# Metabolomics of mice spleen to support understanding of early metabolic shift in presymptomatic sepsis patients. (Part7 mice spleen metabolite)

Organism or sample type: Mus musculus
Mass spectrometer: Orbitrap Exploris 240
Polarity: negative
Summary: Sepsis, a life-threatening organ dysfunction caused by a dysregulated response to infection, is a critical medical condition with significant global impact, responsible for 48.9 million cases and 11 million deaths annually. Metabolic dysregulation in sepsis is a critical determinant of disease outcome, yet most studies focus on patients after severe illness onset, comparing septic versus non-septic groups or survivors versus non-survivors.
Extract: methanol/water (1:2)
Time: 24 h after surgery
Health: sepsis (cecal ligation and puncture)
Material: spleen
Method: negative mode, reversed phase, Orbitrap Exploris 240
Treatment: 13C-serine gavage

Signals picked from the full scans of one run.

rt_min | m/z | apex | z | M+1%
5.84 | 345.958 | 1.3e5 | - | -
5.84 | 321.018 | 1.1e5 | - | -
5.85 | 423.225 | 5.6e5 | - | -
5.85 | 512.113 | 4.9e5 | 1 | 26
5.85 | 859.417 | 4.1e5 | 1 | 45
5.85 | 522.142 | 3.4e5 | 1 | 25
5.85 | 593.330 | 3.3e5 | 2 | 63
5.85 | 478.128 | 3.2e5 | - | -
5.85 | 227.104 | 2.9e5 | - | -
5.85 | 130.087 | 2.7e5 | - | -
5.85 | 488.158 | 2.5e5 | - | -
5.85 | 389.240 | 2.5e5 | - | -
5.85 | 575.182 | 1.6e5 | - | -
5.85 | 476.136 | 1.5e5 | - | -
5.85 | 741.337 | 1.2e5 | - | -
5.85 | 585.210 | 1.2e5 | - | -
5.85 | 298.141 | 1.0e5 | - | -
5.85 | 477.143 | 9.3e4 | - | -
5.85 | 437.240 | 8.6e4 | - | -
5.85 | 329.983 | 8.3e4 | - | -
5.86 | 457.175 | 5.4e5 | - | -
5.86 | 157.135 | 5.2e5 | - | -
5.86 | 202.122 | 4.5e5 | - | -
5.86 | 327.986 | 4.3e5 | - | -
5.86 | 486.294 | 3.9e5 | 1 | 17
5.86 | 425.238 | 3.8e5 | - | -
5.86 | 342.052 | 3.7e5 | 1 | 18
5.86 | 269.112 | 3.2e5 | - | -
5.86 | 326.997 | 2.6e5 | - | -
5.86 | 656.304 | 2.4e5 | - | -
5.86 | 318.149 | 2.3e5 | - | -
5.86 | 459.176 | 1.9e5 | - | -
5.86 | 490.149 | 1.9e5 | - | -
5.86 | 500.178 | 1.9e5 | - | -
5.86 | 317.093 | 1.8e5 | - | -
5.86 | 473.220 | 1.5e5 | - | -
5.86 | 315.117 | 1.3e5 | - | -
5.86 | 371.230 | 1.3e5 | - | -
5.86 | 570.160 | 1.2e5 | - | -
5.86 | 515.151 | 1.1e5 | - | -
5.86 | 458.980 | 8.8e4 | - | -
5.86 | 237.101 | 8.6e4 | - | -
5.86 | 331.082 | 7.6e4 | - | -
5.86 | 286.102 | 7.6e4 | - | -
5.86 | 342.167 | 7.3e4 | - | -
5.86 | 305.081 | 7.3e4 | - | -
5.86 | 203.087 | 7.2e4 | - | -
5.86 | 487.208 | 6.1e4 | - | -
5.87 | 291.021 | 4.1e5 | 1 | 10
5.87 | 504.304 | 3.5e5 | - | -
5.87 | 300.041 | 3.2e5 | - | -
5.87 | 233.096 | 3.1e5 | - | -
5.87 | 328.994 | 2.3e5 | - | -
5.87 | 446.979 | 2.2e5 | - | -
5.87 | 290.012 | 1.5e5 | - | -
5.87 | 369.037 | 1.5e5 | - | -
5.87 | 227.121 | 9.9e4 | - | -
5.87 | 414.034 | 9.2e4 | - | -
5.87 | 961.049 | 9.1e4 | - | -
5.87 | 337.099 | 8.9e4 | - | -
5.88 | 559.346 | 4.9e5 | 1 | 30
5.88 | 522.156 | 4.8e5 | - | -
5.88 | 463.278 | 4.2e5 | - | -
5.88 | 345.128 | 4.1e5 | - | -
5.88 | 338.149 | 2.8e5 | - | -
5.88 | 524.152 | 2.2e5 | 1 | 46
5.88 | 532.184 | 1.6e5 | - | -
5.88 | 302.172 | 1.0e5 | - | -
5.88 | 321.031 | 9.9e4 | - | -
5.88 | 288.157 | 8.4e4 | - | -
5.88 | 766.420 | 8.3e4 | - | -
5.88 | 348.177 | 7.2e4 | - | -
5.88 | 176.039 | 6.5e4 | - | -
5.89 | 420.210 | 5.0e5 | 1 | 19
5.89 | 320.023 | 4.7e5 | - | -
5.89 | 357.214 | 3.1e5 | - | -
5.89 | 403.220 | 2.4e5 | - | -
5.89 | 416.165 | 2.2e5 | 1 | 24
5.89 | 356.000 | 1.9e5 | 1 | 34
5.89 | 322.020 | 1.4e5 | - | -
5.89 | 846.376 | 9.2e4 | - | -
5.89 | 340.145 | 9.2e4 | - | -
5.89 | 299.123 | 7.3e4 | - | -
5.90 | 162.839 | 2.9e5 | - | -
5.90 | 136.910 | 2.6e5 | - | -
5.90 | 239.903 | 1.6e5 | - | -
5.90 | 424.007 | 1.5e5 | - | -
5.90 | 256.955 | 9.8e4 | - | -
5.90 | 331.178 | 8.2e4 | - | -
5.90 | 391.198 | 7.6e4 | - | -
5.90 | 349.868 | 6.3e4 | - | -
5.90 | 538.300 | 6.1e4 | - | -
5.92 | 225.897 | 5.6e5 | - | -
5.92 | 318.110 | 5.3e5 | 1 | 17
5.92 | 178.978 | 5.2e5 | 1 | 5
5.92 | 135.902 | 4.6e5 | - | -
5.92 | 160.842 | 3.0e5 | - | -
5.92 | 430.181 | 2.6e5 | - | -
5.92 | 215.868 | 2.5e5 | - | -
5.92 | 125.873 | 2.2e5 | - | -
